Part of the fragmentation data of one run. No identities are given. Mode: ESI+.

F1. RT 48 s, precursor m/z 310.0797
85.0270 10
97.0269 16
98.9749 21
110.9722 17
124.9856 8
128.9851 11
129.0522 46
139.0031 43
142.9987 11
151.0332 27
157.0168 11
165.0347 8
166.9992 100
168.0024 8
174.0319 9
175.0256 8
185.0088 78
201.0043 63
203.0204 53
219.0143 45
237.0266 33
285.0915 12

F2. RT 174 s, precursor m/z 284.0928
103.0528 24
131.0469 100
132.0506 6
163.0727 15

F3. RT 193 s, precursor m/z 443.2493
70.0642 18
141.0994 80
157.1305 6
158.0787 18
169.0953 100
169.1310 86
170.0962 7
170.1360 15
176.0892 49
177.0905 5
183.1478 10
197.1275 40
211.1420 8
240.1645 7
268.1638 11
275.1579 21
372.2094 33
373.2073 7

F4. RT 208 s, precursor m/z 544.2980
141.0994 13
143.1149 9
153.1012 9
158.0805 6
169.0957 37
171.1110 33
176.0885 36
199.1066 64
200.1101 7
228.1324 7
252.1305 16
268.1654 11
270.1427 100
271.1442 10
275.1583 18
341.2158 15
342.2198 6
351.2013 6
369.2117 24
443.2497 20
444.2540 6
544.2992 32

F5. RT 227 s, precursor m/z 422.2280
70.0645 6
102.0524 6
110.0666 4
120.0785 100
121.0827 13
129.0988 4
133.0602 5
158.0809 26
161.0596 12
176.0907 34
219.1461 21
220.1496 4
275.1589 5

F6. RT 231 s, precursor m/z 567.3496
70.0658 5
120.0782 9
141.1008 21
169.0959 43
183.1464 53
184.1506 5
189.1215 5
211.1418 54
212.1387 6
248.1520 4
264.1672 11
282.1831 10
286.1740 100
287.1771 20
379.2346 7
399.2602 10
464.3220 7
565.3174 4
567.3505 16

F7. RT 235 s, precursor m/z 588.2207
130.0481 11
147.0417 100
148.0470 17
162.0189 38
170.0255 6
179.0474 61
179.0664 37
180.0457 11
180.0713 6
183.1478 8
214.1167 7
233.0569 35
245.0607 7
291.0515 5
308.0903 67
309.0934 11
370.2363 8
541.1973 11

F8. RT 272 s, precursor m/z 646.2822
85.0264 21
97.0261 18
115.0352 29
127.0380 18
145.0466 29
158.9934 23
173.0107 19
201.0040 26
219.0160 43
245.0300 27
261.0284 35
279.0369 24
303.0368 31
321.0492 32
345.0468 54
363.0579 97
387.0595 26
405.0691 100
435.3250 42
447.0799 37
489.2253 36
491.1377 19

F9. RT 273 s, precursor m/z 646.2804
115.0373 21
133.0491 20
145.0469 24
158.9935 23
185.0097 22
201.0069 23
219.0149 41
245.0321 30
261.0267 44
279.0376 22
287.0421 16
303.0365 22
321.0461 25
345.0486 39
363.0586 100
387.0585 18
405.0702 81
406.0750 15
423.0784 19
435.3263 42
447.0814 30
489.2275 23

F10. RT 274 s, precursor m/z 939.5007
103.0380 7
127.0367 14
145.0471 39
146.0507 4
159.1150 4
163.0586 30
271.0786 12
289.0897 15
290.0929 3
307.0977 23
308.1052 4
435.3215 32
436.3302 10
437.3308 4
453.3347 100
454.3383 38
455.3441 5
471.3379 4
709.1970 4

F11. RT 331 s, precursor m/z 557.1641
109.0266 2
117.0313 2
127.0352 2
145.0260 28
146.0306 3
149.0570 5
169.0473 19
177.0523 100
178.0552 14
285.0747 3

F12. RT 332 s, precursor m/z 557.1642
109.0258 3
117.0320 2
145.0257 23
146.0300 2
169.0472 20
170.0494 2
177.0525 100
178.0560 11
179.0586 2
285.0730 4

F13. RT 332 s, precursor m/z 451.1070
109.0248 6
117.0332 6
130.9987 5
140.9849 16
145.0263 50
146.0330 5
149.0584 13
158.9933 14
177.0525 100
178.0563 19
182.9945 5
187.0245 7
201.0044 6
205.0391 5
233.0089 6
243.0123 10
251.0197 8
269.0309 7
287.0442 11
377.0546 6
419.0679 10
437.0759 11

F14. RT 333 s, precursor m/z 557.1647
109.0254 2
117.0323 3
145.0262 24
146.0294 2
149.0569 2
169.0478 22
170.0502 2
177.0524 100
178.0553 12
285.0730 3

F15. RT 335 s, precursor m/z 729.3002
109.0263 72
127.0369 37
139.0370 21
169.0478 100
261.0253 27
303.0385 33
321.0475 41
331.1009 19
345.0476 47
363.0579 65
387.0590 30
405.0712 54
423.0782 23
435.3244 57
436.3291 21
447.0804 50
477.2165 29
477.7174 19
489.2239 43
489.7270 19
491.1357 34
507.1028 27

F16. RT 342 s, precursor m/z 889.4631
436.3278 3
889.4600 100

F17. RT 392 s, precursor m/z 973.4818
109.0267 1
169.0465 4
170.0514 1
331.0994 1
408.3311 1
435.3277 1
436.3304 2
437.3336 1
453.3214 1
454.3424 1
913.4673 1
970.4645 1
970.9633 1
971.4439 1
971.9464 1
973.4801 100

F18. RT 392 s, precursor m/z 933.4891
109.0274 40
127.0374 11
139.0377 9
149.1305 4
169.0467 84
170.0509 6
187.1431 5
211.0583 9
271.0775 4
289.2180 4
331.1010 21
417.3157 5
433.3103 4
435.3244 100
436.3288 37
437.3273 8
451.3200 6
453.3359 88
454.3420 24
455.3436 4
471.3440 6
549.3564 4

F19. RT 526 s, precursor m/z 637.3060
147.1161 11
337.0211 24
393.0837 34
394.0925 6
469.1201 6
525.1801 35
526.1841 9
581.2418 100
582.2459 38
637.3072 38

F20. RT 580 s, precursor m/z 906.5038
104.1047 4
303.9853 5
305.9787 100
306.9796 18
307.9794 3
904.5011 4
906.4935 46

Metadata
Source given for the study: food metagenome
Instrument: maXis
Study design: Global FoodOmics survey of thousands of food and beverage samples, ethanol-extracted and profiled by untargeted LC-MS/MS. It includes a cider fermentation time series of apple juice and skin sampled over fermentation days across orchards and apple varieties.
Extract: ethanol-water
Method: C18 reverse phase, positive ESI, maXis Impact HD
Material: food
Dataset: GFOP - Food - Plate1-26;28
Repository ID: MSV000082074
